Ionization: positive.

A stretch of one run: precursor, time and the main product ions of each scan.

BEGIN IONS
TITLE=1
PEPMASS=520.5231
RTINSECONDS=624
264.2716 999
265.2736 478
282.2808 253
252.2700 226
520.5156 84
283.2838 55
264.3161 49
256.2649 47
266.2768 46
253.2736 46
502.5014 34
END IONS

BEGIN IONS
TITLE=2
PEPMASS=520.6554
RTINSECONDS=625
264.2714 999
265.2736 460
282.2809 251
252.2702 223
283.2842 55
266.2774 49
256.2648 43
253.2735 42
502.5016 29
END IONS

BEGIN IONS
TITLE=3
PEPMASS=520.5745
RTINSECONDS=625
264.2714 999
265.2735 463
282.2809 245
252.2700 221
283.2844 54
266.2773 49
253.2729 47
256.2652 46
502.5023 36
END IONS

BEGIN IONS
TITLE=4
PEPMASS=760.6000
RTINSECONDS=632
184.0761 999
760.5903 567
185.0773 213
184.1594 123
184.1123 98
184.1303 77
125.0001 41
186.0787 36
184.1919 29
184.2072 25
86.0961 23
END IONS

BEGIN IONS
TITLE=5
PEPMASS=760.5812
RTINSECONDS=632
184.0760 999
760.5901 533
185.0772 215
184.1594 116
184.1123 98
184.1303 76
125.0000 35
186.0783 34
184.1918 29
184.2072 26
86.0961 24
END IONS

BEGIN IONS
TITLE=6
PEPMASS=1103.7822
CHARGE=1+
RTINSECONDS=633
1103.7821 999
177.0552 645
1071.8149 74
178.0582 69
1072.8259 62
437.3650 33
145.0289 29
465.3975 20
910.7266 16
909.7204 14
END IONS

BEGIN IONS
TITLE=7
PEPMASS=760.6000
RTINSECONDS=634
184.0758 999
760.5904 542
185.0773 199
184.1125 91
184.1298 71
184.1599 69
186.0786 32
125.0001 32
184.1475 27
184.2063 24
86.0964 23
END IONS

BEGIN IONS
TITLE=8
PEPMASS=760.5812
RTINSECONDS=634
184.0758 999
760.5903 531
185.0774 207
184.1125 88
184.1298 69
184.1600 63
186.0784 32
125.0004 32
184.1472 28
184.2063 25
END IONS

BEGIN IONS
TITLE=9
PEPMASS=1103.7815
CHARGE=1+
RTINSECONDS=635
1103.7816 999
177.0552 585
178.0584 74
1071.8134 68
1072.8186 41
437.3649 33
145.0286 29
465.3961 27
909.7244 18
910.7270 14
END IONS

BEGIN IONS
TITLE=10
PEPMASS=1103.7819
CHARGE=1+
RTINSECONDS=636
1103.7820 999
177.0557 643
178.0584 72
1071.8121 57
145.0289 44
437.3654 34
1072.8160 34
465.3942 19
909.7200 17
979.7308 14
179.0627 13
910.7236 13
END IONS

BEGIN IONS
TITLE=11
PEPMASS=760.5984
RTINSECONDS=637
184.0749 999
760.5900 346
185.0772 125
184.1288 33
125.0000 25
END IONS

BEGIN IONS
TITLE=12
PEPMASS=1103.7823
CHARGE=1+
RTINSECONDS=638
1103.7815 999
177.0551 584
178.0585 73
1071.8141 54
145.0283 33
1072.8102 31
465.3964 23
437.3655 23
909.7216 21
571.4013 15
END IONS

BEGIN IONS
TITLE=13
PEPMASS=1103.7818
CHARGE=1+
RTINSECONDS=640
1103.7826 999
177.0554 558
178.0584 73
145.0289 42
1071.8119 32
909.7223 25
1072.8107 22
437.3694 22
979.7294 15
765.4703 12
END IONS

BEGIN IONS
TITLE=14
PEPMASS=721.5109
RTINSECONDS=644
607.3948 999
551.3317 994
495.2691 615
663.4575 557
608.3986 406
552.3352 365
664.4613 287
496.2726 201
609.4016 81
553.3387 64
665.4646 60
579.5300 44
439.2059 32
497.2764 29
END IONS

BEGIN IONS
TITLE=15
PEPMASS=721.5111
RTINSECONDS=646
551.3325 999
607.3947 960
495.2691 613
663.4577 566
608.3983 431
552.3357 391
664.4615 266
496.2721 203
609.4017 78
665.4637 69
553.3386 64
439.2057 39
579.5291 37
497.2761 33
END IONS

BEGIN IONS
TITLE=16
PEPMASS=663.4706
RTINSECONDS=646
495.2691 999
551.3318 697
607.3944 344
496.2729 302
552.3357 250
608.3988 146
439.2056 141
553.3380 61
497.2739 49
440.2087 36
609.4021 32
END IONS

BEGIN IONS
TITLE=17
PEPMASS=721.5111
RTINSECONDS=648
551.3322 999
607.3948 961
495.2688 659
663.4577 600
608.3984 416
552.3348 376
664.4618 265
496.2719 175
609.4019 80
553.3387 70
665.4639 53
439.2066 39
497.2751 32
579.5288 28
END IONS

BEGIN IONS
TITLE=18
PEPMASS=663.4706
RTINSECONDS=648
495.2694 999
551.3321 702
607.3952 390
496.2725 300
552.3353 254
439.2060 136
608.3987 130
497.2746 50
553.3390 48
440.2103 45
609.4010 37
END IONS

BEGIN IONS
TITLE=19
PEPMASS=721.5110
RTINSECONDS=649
551.3318 999
607.3949 915
495.2688 604
663.4572 539
608.3978 374
552.3354 343
664.4617 272
496.2713 185
609.4005 77
553.3389 67
665.4637 57
497.2752 32
439.2067 32
579.5273 28
END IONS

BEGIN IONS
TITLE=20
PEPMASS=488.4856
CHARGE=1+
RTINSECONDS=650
488.4857 999
137.0605 9
END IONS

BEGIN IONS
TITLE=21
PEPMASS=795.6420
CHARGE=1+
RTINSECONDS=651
184.0740 999
185.0769 77
795.6315 74
END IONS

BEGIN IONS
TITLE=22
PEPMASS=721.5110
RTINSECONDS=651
551.3316 999
607.3951 988
495.2687 691
663.4579 657
608.3979 475
552.3342 368
664.4615 308
496.2724 192
609.4025 89
553.3372 71
184.0740 70
665.4632 60
579.5294 51
439.2058 43
397.3462 27
497.2759 27
END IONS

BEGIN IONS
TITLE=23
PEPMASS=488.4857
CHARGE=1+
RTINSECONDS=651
488.4856 999
END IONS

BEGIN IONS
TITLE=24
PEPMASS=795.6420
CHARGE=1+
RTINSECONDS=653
184.0740 999
185.0774 69
795.6447 59
END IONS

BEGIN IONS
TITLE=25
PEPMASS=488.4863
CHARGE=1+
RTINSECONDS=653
488.4859 999
END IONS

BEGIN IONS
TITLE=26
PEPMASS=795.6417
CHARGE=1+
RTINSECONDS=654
184.0740 999
185.0775 85
795.6392 63
END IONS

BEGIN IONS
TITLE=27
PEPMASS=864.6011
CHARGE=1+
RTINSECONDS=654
534.3226 999
535.3259 328
846.5913 314
292.3008 203
847.5958 181
310.3125 170
864.6023 153
848.5973 75
536.3284 57
390.2787 54
516.3122 49
286.0690 38
293.3064 36
311.3166 32
184.0741 25
END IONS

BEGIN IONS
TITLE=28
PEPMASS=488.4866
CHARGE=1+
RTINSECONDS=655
488.4860 999
END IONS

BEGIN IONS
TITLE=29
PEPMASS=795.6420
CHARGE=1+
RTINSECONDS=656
184.0741 999
795.6410 74
185.0773 61
END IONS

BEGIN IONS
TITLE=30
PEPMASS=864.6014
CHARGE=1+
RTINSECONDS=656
534.3224 999
535.3253 297
846.5914 274
292.3014 233
847.5952 181
864.6040 156
310.3125 147
536.3291 80
848.5983 54
390.2792 46
286.0702 45
516.3111 43
293.3052 40
311.3153 33
184.0751 27
517.3134 21
END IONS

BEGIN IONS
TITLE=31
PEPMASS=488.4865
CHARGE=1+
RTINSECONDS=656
488.4859 999
137.0618 7
END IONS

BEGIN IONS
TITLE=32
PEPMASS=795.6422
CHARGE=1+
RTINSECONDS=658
184.0742 999
795.6439 68
185.0772 64
END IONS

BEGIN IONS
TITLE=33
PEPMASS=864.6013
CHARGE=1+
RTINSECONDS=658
534.3220 999
846.5896 339
535.3258 323
292.3019 212
864.6009 188
847.5942 163
310.3116 142
536.3278 73
848.5986 59
516.3115 57
390.2779 45
286.0699 42
311.3161 39
293.3036 37
184.0754 23
187.1082 21
END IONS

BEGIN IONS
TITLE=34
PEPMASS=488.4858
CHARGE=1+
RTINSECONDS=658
488.4859 999
137.0602 7
END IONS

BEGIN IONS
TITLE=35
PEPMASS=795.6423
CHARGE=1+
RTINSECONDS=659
184.0743 999
795.6429 71
185.0777 71
END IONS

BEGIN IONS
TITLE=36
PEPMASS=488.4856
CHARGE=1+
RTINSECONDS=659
488.4856 999
137.0603 7
END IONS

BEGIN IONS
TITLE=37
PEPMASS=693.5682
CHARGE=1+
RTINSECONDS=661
693.5682 999
184.0743 38
353.2693 32
678.6112 15
354.2744 8
679.6124 6
END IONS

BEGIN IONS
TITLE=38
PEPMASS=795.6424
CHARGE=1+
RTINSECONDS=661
184.0743 999
795.6436 69
185.0773 60
END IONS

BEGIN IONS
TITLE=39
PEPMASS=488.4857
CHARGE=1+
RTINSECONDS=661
488.4860 999
137.0599 23
163.0387 6
473.4835 5
END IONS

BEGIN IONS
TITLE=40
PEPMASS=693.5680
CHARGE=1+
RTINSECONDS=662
693.5684 999
353.2685 26
184.0736 25
678.6079 11
363.2900 8
END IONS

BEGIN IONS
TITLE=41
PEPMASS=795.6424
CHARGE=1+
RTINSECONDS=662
184.0741 999
795.6422 67
185.0773 65
END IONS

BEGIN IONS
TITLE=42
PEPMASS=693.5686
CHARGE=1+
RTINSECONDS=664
693.5681 999
353.2686 25
184.0737 21
354.2725 6
542.5315 6
678.6113 5
END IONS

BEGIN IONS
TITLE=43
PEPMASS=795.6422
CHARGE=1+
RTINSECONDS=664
184.0742 999
795.6420 61
185.0770 60
END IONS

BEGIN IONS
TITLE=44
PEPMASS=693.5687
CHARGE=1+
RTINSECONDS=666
693.5681 999
353.2679 18
184.0750 16
363.2924 7
END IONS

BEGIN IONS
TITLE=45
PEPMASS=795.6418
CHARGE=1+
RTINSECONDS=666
184.0741 999
185.0773 76
795.6410 67
END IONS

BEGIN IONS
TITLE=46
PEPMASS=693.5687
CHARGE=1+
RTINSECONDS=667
693.5680 999
353.2680 24
184.0743 15
379.2847 9
678.6781 6
END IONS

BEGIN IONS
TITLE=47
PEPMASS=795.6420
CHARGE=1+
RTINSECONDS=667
184.0741 999
185.0772 64
795.6413 64
END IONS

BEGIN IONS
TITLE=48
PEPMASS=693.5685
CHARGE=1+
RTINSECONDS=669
693.5682 999
353.2695 18
184.0745 10
379.2831 7
542.5301 6
354.2722 6
END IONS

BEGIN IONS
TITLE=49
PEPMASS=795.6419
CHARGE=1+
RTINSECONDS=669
184.0739 999
795.6411 71
185.0776 63
536.5087 20
END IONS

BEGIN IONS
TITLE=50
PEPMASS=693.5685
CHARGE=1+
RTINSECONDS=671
693.5685 999
353.2705 24
184.0741 16
379.2857 10
678.6059 9
END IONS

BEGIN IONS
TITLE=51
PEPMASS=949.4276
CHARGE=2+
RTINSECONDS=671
882.3659 999
881.8640 716
313.2760 573
591.5380 534
951.6539 465
353.3088 463
882.8661 462
145.1230 379
311.1644 375
295.1335 374
763.2981 364
799.8367 326
800.3397 323
89.0594 312
952.7850 302
135.0812 301
883.3703 295
800.8430 261
549.2344 230
255.1035 225
772.7244 216
952.6629 206
952.7306 193
592.5382 179
509.1998 174
951.7679 169
803.3308 161
801.3500 158
END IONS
